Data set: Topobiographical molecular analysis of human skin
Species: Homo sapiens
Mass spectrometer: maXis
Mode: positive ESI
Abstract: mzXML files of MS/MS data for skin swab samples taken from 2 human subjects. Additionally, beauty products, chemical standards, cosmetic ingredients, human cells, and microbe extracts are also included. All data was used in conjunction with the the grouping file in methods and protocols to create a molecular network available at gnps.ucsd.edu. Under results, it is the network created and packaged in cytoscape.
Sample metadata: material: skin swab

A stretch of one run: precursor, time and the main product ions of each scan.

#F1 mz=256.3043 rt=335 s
161.132 100
121.101 82
131.105 66
147.119 63
193.201 63
137.095 61
201.056 61
105.034 55
164.083 55
202.188 55
219.220 55
151.113 53
160.142 53
163.077 53
163.142 53
166.131 53
103.077 50
138.138 50
139.112 50
203.184 50
221.188 39

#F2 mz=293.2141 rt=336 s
293.210 100
151.108 29
275.203 18
219.137 12
277.215 11
96.051 10
165.128 10
201.118 10
247.205 10
151.152 9
193.123 9
259.164 9
283.148 9
168.070 8
213.128 8
95.054 8
139.116 8
171.115 8
249.186 8
163.114 7
291.194 7
106.082 7

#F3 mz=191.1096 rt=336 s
191.107 100
135.080 15
115.055 13
145.061 12
165.065 10
117.069 7
187.069 7
107.049 7
161.098 7
173.099 7
108.050 7
123.118 7
132.061 6
119.046 6
136.082 5

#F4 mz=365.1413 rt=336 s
363.157 100
365.137 46
165.127 5
363.223 5
270.013 4
144.890 3
251.129 3

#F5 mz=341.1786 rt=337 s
191.107 100
325.145 27
133.065 21
135.079 18
163.077 18
105.035 11
173.096 10
147.081 10
339.107 8
107.049 7
161.100 7
129.069 5
323.163 5
307.219 5
326.149 5
145.067 5
144.058 4
136.086 4
309.197 4
117.076 3
131.087 3
141.959 3

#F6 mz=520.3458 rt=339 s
184.072 100
157.127 27
104.108 26
109.103 25
143.107 24
392.976 21
502.326 19
164.081 18
231.143 18
327.977 18
400.161 18
246.123 17
258.156 17
119.083 16
161.093 16
205.170 16
186.078 16
189.117 16
91.054 15
124.999 15
166.088 15
277.135 15

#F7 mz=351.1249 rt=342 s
351.121 100
349.197 8
326.399 6
195.124 5
349.235 5
219.211 5
261.221 5
313.276 5
141.055 5
335.298 5
194.142 4
343.178 4
126.051 4
277.218 4
294.197 4
120.090 4
152.062 4
185.116 4
187.066 4
197.137 4
119.096 4
227.147 4

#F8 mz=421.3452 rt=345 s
421.341 100
318.281 17
363.335 15
419.137 14
135.079 11
209.125 8
107.054 7
419.273 7
193.110 7
210.117 7
281.188 7
364.363 7
126.054 7
213.108 7
263.231 7
191.011 7
237.173 7
347.138 7
403.709 7
131.051 6
277.996 6
145.107 6

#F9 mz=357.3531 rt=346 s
296.295 100
357.349 48
297.296 38
163.076 16
105.035 12
355.153 11
355.279 9
191.106 8
298.306 8
263.243 8
355.208 6
105.066 4
219.055 4
245.227 4
218.135 4
321.247 4
322.242 4
145.105 4
328.057 4
334.142 4
251.236 4
295.720 4

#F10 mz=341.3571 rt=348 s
341.353 100
296.293 38
327.077 20
163.076 13
297.298 9
105.033 4
328.087 4
153.074 3
302.147 3
133.066 3
307.270 3
133.095 3
303.189 3
109.096 2
155.137 2
175.146 2
152.056 2
339.182 2
228.101 2
233.036 2

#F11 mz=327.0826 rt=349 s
327.079 100
285.278 22
325.144 21
142.937 18
268.260 15
97.100 10
286.289 10
307.263 8
309.152 8
203.109 8
95.087 6
288.040 6
311.242 6
117.060 5
169.066 5
170.203 5
205.198 5
107.089 5
109.102 5
144.025 5
161.155 5
293.263 5

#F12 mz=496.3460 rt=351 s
496.339 100
184.072 20
487.870 18
104.107 17
478.325 11
125.001 10
291.281 6
258.725 6
123.120 6
227.207 6
183.178 5
307.266 5
325.777 5
384.279 5
416.370 5
177.115 5
194.006 5
283.175 5
440.745 5
488.879 5
166.063 5
169.097 5

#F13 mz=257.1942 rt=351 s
184.125 100
212.116 100
173.159 71
224.160 68
210.147 66
115.108 63
148.092 63
150.100 63
159.089 63
117.072 61
137.131 61
158.103 61
209.135 61
242.159 61
131.087 55
196.119 55
227.142 55
239.185 55
116.061 53
139.109 53
194.111 53
129.076 50

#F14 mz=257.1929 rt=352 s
257.189 100
209.137 14
123.120 12
135.117 12
227.142 9
181.105 8
197.098 7
111.080 7
185.132 7
195.107 7
119.077 7
157.100 7
159.117 7
195.174 7
197.142 7
220.225 7
111.118 6
167.141 6
210.135 6
229.156 6
238.234 6
198.105 5

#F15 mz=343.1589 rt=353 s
163.076 100
105.034 36
341.352 16
164.079 7
296.293 7
106.038 5
311.182 3
341.240 3
296.342 2
111.049 2
138.090 2
209.188 2
301.170 2
323.188 2
150.136 2
162.958 2
297.300 1

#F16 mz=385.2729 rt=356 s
385.268 100
196.095 20
138.090 14
383.358 9
322.306 8
323.313 8
97.063 6
142.084 6
98.067 5
268.186 5
283.105 5
197.101 5
360.261 5
367.349 5
368.344 5
175.148 5
211.026 5
292.049 5

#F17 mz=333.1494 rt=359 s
149.058 100
253.210 60
105.033 28
191.189 27
262.190 26
295.029 24
117.072 23
135.117 22
269.249 22
271.203 22
273.191 22
315.263 22
331.184 20
291.196 16

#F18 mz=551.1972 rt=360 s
149.061 100
193.087 36
105.034 25
150.066 25
106.038 12
526.997 12
194.088 8
115.965 8
236.999 8
510.970 8
540.769 8
310.768 7
175.098 7
214.166 7
259.135 7
351.135 7
359.797 7
381.237 7
431.171 7
109.063 6
184.022 6
203.136 6

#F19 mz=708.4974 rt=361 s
365.137 100
366.139 24
708.489 13
367.142 3
691.457 3
692.467 1
233.190 1

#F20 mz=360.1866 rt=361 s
163.076 100
105.034 32
164.080 11
106.036 4
358.368 2

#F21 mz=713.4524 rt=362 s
367.142 100
366.139 73
713.445 62
365.137 56
368.144 37
710.496 9
369.148 8
271.154 7
370.297 7
257.091 6
479.267 6
201.110 6
273.188 6
101.061 5
199.094 5
311.301 5
316.179 5
680.349 5
325.207 5
711.507 5
140.082 5
223.052 5

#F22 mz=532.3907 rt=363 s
362.128 100
532.384 31
105.034 25
515.358 24
363.131 20
403.231 11
163.077 7
160.992 7
516.358 7
179.001 6
301.114 6
121.064 5
209.113 5
503.142 4
233.191 4
106.038 4
215.021 4
177.114 4
321.237 4
197.014 3
133.087 3
517.364 3

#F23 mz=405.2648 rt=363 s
405.260 100
163.076 35
365.137 21
105.034 9
243.061 9
366.129 7
244.094 7
164.082 6
239.204 6
106.036 6
177.111 5
121.024 5
241.164 5
281.098 5
385.387 5
386.301 5
388.257 5
403.086 5
403.290 5
387.246 4
403.366 3

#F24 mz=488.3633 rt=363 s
471.331 100
488.358 67
359.208 66
338.046 44
472.334 34
163.077 28
277.213 19
165.091 14
133.085 14
278.219 12
105.035 12
298.014 12
121.065 11
321.238 11
130.083 10
360.209 10
209.120 10
239.968 9
427.101 9
177.114 8
339.043 7
191.110 7

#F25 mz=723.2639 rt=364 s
381.110 100
382.114 25
383.112 16
365.139 9
105.036 6
721.469 5
199.127 4
428.020 4
267.155 3
166.089 3
668.389 3
163.079 3
203.167 3
385.250 3
297.185 3
331.266 3
381.008 3
454.355 3
484.347 3
117.072 3
163.147 3
269.729 3

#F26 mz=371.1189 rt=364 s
105.034 100
163.076 86
371.114 43
120.105 19
368.144 15
106.036 14
310.310 13
311.057 13
180.993 9
99.063 8
283.269 8
326.342 8
201.132 7
231.171 7
325.326 7
275.166 6
117.063 6
125.100 6
155.973 6
226.013 6
262.993 6
295.026 6

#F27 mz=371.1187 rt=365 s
105.034 100
163.075 65
283.261 45
371.114 36
106.038 21
369.354 15
310.097 14
164.079 13
368.354 11
309.095 11
191.011 10
284.267 10
310.316 10
353.270 10
253.011 10
295.043 10
368.143 9
311.314 9
326.338 9
215.127 8
135.121 8
253.998 8

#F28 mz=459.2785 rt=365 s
191.107 100
135.080 18
309.205 13
323.163 10
310.089 7
192.111 6
235.134 6
253.144 6
310.209 6
324.180 6
163.075 6
315.997 6
209.118 6
252.007 6
105.036 5
251.052 5
173.096 5
363.135 5
167.025 4
268.033 4
142.075 4
414.070 4

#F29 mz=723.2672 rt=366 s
381.110 100
382.115 24
383.111 15
366.139 6
380.158 5
379.147 5
721.458 4
300.188 4
164.976 4
553.282 4
278.166 4
384.220 4
621.348 4
91.054 3
149.086 3
381.029 3
720.457 3
323.174 3
365.144 3
419.320 3
434.250 3
225.081 3

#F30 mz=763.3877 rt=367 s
421.233 100
422.237 23
365.136 14
423.239 6
321.145 4
146.981 4
366.139 3
221.057 3
163.076 2
203.044 2
688.319 1
346.179 1
485.283 1
735.315 1
341.260 1
364.194 1
202.109 1
315.829 1
105.034 1
120.967 1
163.099 1
269.118 1

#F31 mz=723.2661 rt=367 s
381.109 100
365.134 27
382.115 20
383.108 17
366.140 12
367.140 5
164.083 4
355.215 4
275.249 3
97.106 3
107.044 3
233.182 3
253.012 3
382.162 3
98.011 3
241.074 3
339.216 3
166.014 3
303.047 3
587.339 3
721.340 3
721.459 3

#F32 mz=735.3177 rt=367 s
735.307 100
331.216 58
287.190 48
243.164 34
261.173 32
269.182 18
313.205 16
288.193 15
332.218 13
225.151 13
411.175 12
305.199 10
377.210 9
330.207 8
279.183 8
381.115 8
314.211 7
349.226 7
223.140 7
297.244 6
311.190 6
333.350 6

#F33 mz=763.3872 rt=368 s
421.233 100
422.238 22
365.136 15
221.057 5
321.143 4
146.981 4
423.236 4
378.196 3
366.139 3
377.201 3
667.408 3
297.242 2
341.264 2
203.042 2
364.186 2
424.232 2
163.078 2
164.995 1
131.085 1
684.382 1
254.210 1
393.236 1

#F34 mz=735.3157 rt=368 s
735.309 100
331.216 52
261.175 29
287.190 29
243.165 25
305.195 18
241.150 15
225.153 12
163.076 11
269.178 10
349.231 10
412.171 10
260.914 8
311.186 8
421.222 8
313.204 8
411.178 8
244.176 7
329.206 7
284.334 7
297.236 7
332.219 7

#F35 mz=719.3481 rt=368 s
365.136 100
381.109 33
366.138 31
367.140 7
382.121 6
289.158 5
333.226 4
179.008 4
333.237 4
384.216 4
227.147 4
365.267 4
451.039 4
610.699 4
717.453 4
153.091 3
174.058 3
323.356 3
413.308 3
719.344 3
205.147 3
227.201 3

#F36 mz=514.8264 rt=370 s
227.200 100
514.819 58
512.341 46
503.832 28
506.309 26
504.331 17
228.202 15
512.850 15
506.807 10
133.089 9
123.115 8
482.318 7
504.837 6
111.046 5
505.666 5
338.206 5
401.336 5
504.102 5
99.081 4
109.103 4
195.088 4
260.109 4

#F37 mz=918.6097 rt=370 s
227.200 100
789.987 93
677.976 60
565.966 37
453.947 34
321.928 32
657.974 30
545.957 21
228.204 18
247.932 17
901.567 17
236.960 16
250.915 15
790.992 15
341.933 14
299.930 14
229.926 14
319.934 13
566.950 13
678.970 13
433.943 11
563.967 10

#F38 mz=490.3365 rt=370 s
227.201 100
490.330 42
481.815 41
484.301 22
228.206 22
484.795 18
482.313 12
133.085 11
257.987 9
261.136 8
252.126 8
461.123 8
143.110 8
315.196 8
99.048 7
155.103 7
219.102 7
294.316 7
163.070 7
282.125 7
205.201 7
278.093 7

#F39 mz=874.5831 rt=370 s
874.572 100
227.201 86
228.207 14
857.549 8
284.331 6
858.549 4
125.061 4
377.195 4
326.345 3
792.465 3
529.350 3
531.255 3
127.042 3
217.111 3
283.282 3
200.096 3
243.122 3
424.228 3
617.316 3
91.078 2
129.080 2
221.134 2

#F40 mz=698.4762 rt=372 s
227.201 100
698.469 58
681.440 46
682.443 21
228.203 15
399.185 11
343.152 10
201.112 7
221.137 7
503.339 7
545.365 7
231.171 7
302.182 7
393.194 7
145.098 6
229.198 6
356.253 6
359.276 6
125.059 6
263.160 6
317.211 6
341.236 6

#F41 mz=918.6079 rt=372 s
677.975 100
789.990 97
565.963 61
247.934 46
227.199 46
321.927 42
453.951 39
918.598 37
341.938 28
319.933 23
339.940 22
545.958 18
250.910 17
543.965 17
769.994 15
791.000 15
454.939 15
563.966 14
451.957 14
249.925 14
359.948 14
678.963 14

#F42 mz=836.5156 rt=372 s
836.506 100
635.328 19
227.200 18
636.335 10
223.145 9
833.529 9
178.115 9
333.342 9
411.931 8
293.212 8
635.261 8
184.071 7
218.887 7
341.258 7
621.288 7
253.099 7
220.154 7
228.198 7
260.044 7
557.268 7
583.270 7
746.152 7

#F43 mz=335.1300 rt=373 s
335.126 100
333.335 23
332.329 16
151.098 16
295.168 14
149.060 11
319.287 10
150.065 10
330.206 7
320.289 7
156.065 6
105.034 6
212.157 5
273.178 5
213.157 5
225.173 5
249.142 5
296.174 5
133.083 5
221.117 5

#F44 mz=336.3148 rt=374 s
151.097 100
319.282 54
221.125 46
101.062 42
334.340 42
178.137 41
119.088 36
295.190 36
296.123 34
296.257 34
133.090 32
150.044 32
223.129 32
258.258 32
313.179 27

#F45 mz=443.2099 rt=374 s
443.206 100
363.306 13
195.121 11
177.110 8
381.158 8
210.126 6
133.085 5
143.946 5
227.201 5
341.262 5
363.254 5
277.976 5
364.337 4
132.088 4
309.193 4
339.262 4
341.199 4
393.267 4
255.162 4
257.250 4
313.255 4
364.318 4

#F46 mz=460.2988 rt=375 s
363.311 100
364.311 29
195.123 17
177.113 6
380.338 6
365.321 5
124.992 4
196.125 4
117.091 4
319.285 3
257.247 3
370.828 3
227.207 2
136.119 2
166.099 2
338.217 2
137.074 2
257.278 2
320.280 2
190.094 2
259.167 2
458.167 2

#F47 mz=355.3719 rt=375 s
355.368 100
324.326 62
353.350 19
325.326 17
175.140 8
323.249 8
107.069 7
279.235 7
107.085 7
123.115 7
124.077 7
127.996 7
218.126 7
95.977 6
163.081 6
319.286 6
325.164 6
332.154 6
295.222 6

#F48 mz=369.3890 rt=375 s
369.385 100
324.326 12
325.330 3

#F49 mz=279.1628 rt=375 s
149.024 100
150.028 17
121.028 12
167.033 5
245.225 5
135.117 4
122.039 2
223.096 2
231.195 2
93.034 2
99.082 2
125.132 2
221.117 2
105.074 2
108.091 2
119.085 2
151.149 2
153.129 2
107.091 2
123.078 2
123.115 2
157.125 2

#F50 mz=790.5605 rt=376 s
227.201 100
228.204 25
481.213 21
773.527 14
419.267 10
775.546 9
255.231 9
401.250 8
789.013 8
331.205 8
482.215 7
549.351 7
187.001 7
251.082 6
788.499 6
359.276 6
107.091 6
177.109 6
623.461 6
782.999 6
119.966 6
434.084 6

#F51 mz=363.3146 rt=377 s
195.123 100
164.079 74
302.139 38
105.034 34
163.075 34
227.195 28
135.046 27
322.042 25
349.295 25
133.084 24
267.226 24
183.211 23
185.083 23
109.098 22
273.184 22
99.046 20
137.056 20
177.115 20
256.167 20
321.047 20
346.246 20
196.129 18

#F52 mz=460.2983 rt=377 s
363.311 100
364.314 21
195.125 12
257.246 8
380.341 8
177.111 8
169.200 6
365.318 5
213.218 4
289.202 4
201.169 4
371.150 4
155.073 3
249.098 3
269.151 3
404.308 3
126.984 3
197.129 3
363.707 3
202.086 3
264.242 3
363.226 3

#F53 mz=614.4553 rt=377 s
227.201 100
614.449 82
597.421 32
228.205 23
133.087 9
337.101 9
598.421 7
599.433 7
301.139 6
255.231 6
177.112 5
437.201 4
359.274 4
339.153 4
291.190 4
338.107 4
291.231 3
412.206 3
221.139 3
206.114 2
339.111 2
97.108 2

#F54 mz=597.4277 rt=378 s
227.200 100
301.141 26
583.440 12
228.205 11
597.424 11
255.230 10
177.115 9
319.225 8
452.374 8
315.254 7
588.438 7
175.094 6
249.154 6
253.156 6
368.397 6
98.070 6
229.216 6
272.229 6
306.208 6
151.029 6
154.932 6
183.176 6

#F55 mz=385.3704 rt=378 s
324.327 100
325.330 18
383.203 10
383.402 2
267.230 2
95.079 2
326.333 2
344.328 2
324.097 2
367.356 2
123.084 2
189.054 2
383.276 2
96.094 2
123.117 1
139.952 1
141.956 1
207.979 1
261.184 1
297.274 1
117.072 1
150.107 1

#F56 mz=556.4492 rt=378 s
227.200 100
556.443 44
539.417 23
177.112 22
228.203 21
371.226 20
133.083 19
173.155 11
231.196 11
115.113 10
143.109 10
546.420 8
144.094 8
98.069 8
271.138 7
545.351 7
554.356 7
135.121 7
145.100 7
273.243 7
192.955 6
403.298 6

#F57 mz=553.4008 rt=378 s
227.201 100
228.204 17
539.415 15
546.414 14
371.228 8
177.113 6
551.345 6
360.288 5
545.910 5
301.273 5
517.302 5
359.282 5
473.337 5
173.150 4
448.854 4
97.067 4
309.231 4
97.098 4
131.087 4
191.111 4
465.346 4
501.895 4

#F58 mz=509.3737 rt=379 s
227.201 100
495.390 41
228.204 23
133.089 16
327.202 15
257.247 13
509.371 12
289.797 11
496.401 11
324.240 10
165.098 9
392.751 9
503.377 9
187.151 9
294.715 9
449.794 9
140.115 9
177.112 9
202.878 9
318.803 9
324.329 9
229.234 8

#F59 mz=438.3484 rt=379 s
227.201 100
421.314 26
228.205 23
422.317 8
239.149 7
177.111 6
333.214 5
403.338 5
432.247 5
115.960 5
133.089 5
423.320 4
188.112 4
134.090 4
352.194 4
420.331 4
113.067 4
175.148 4
199.149 4
335.225 4
422.277 4
423.287 4

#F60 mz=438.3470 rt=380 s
227.201 100
421.317 16
228.202 14
422.334 8
227.238 6
431.305 6
133.084 6
420.184 6
127.114 6
269.236 6
438.346 6
193.110 6
318.697 6
112.092 5
394.206 5
396.155 5
127.075 5
133.107 5
243.153 5
243.215 5
361.307 5
400.277 5

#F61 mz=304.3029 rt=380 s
304.301 100
203.099 7
302.072 6
207.143 6
269.226 6
111.114 5
113.060 5
129.071 5
231.113 5
259.026 5

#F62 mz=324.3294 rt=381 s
324.326 100
285.280 13
235.209 9
286.288 9
95.085 6
126.051 6
265.258 6
303.286 6
98.982 5
183.109 5
289.217 5
199.169 5
135.117 5
199.051 5
203.122 5
244.886 5
304.301 5
233.122 4
110.095 4

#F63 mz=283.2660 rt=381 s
195.177 100
263.238 58
125.095 55
157.130 55
123.118 45
240.245 43
265.164 43
229.195 42
111.081 40
248.249 40
265.250 40
264.190 38
156.075 35
248.217 35
137.102 33
258.940 33
266.250 33
111.045 32
125.140 32
149.133 30
163.147 30
167.144 30
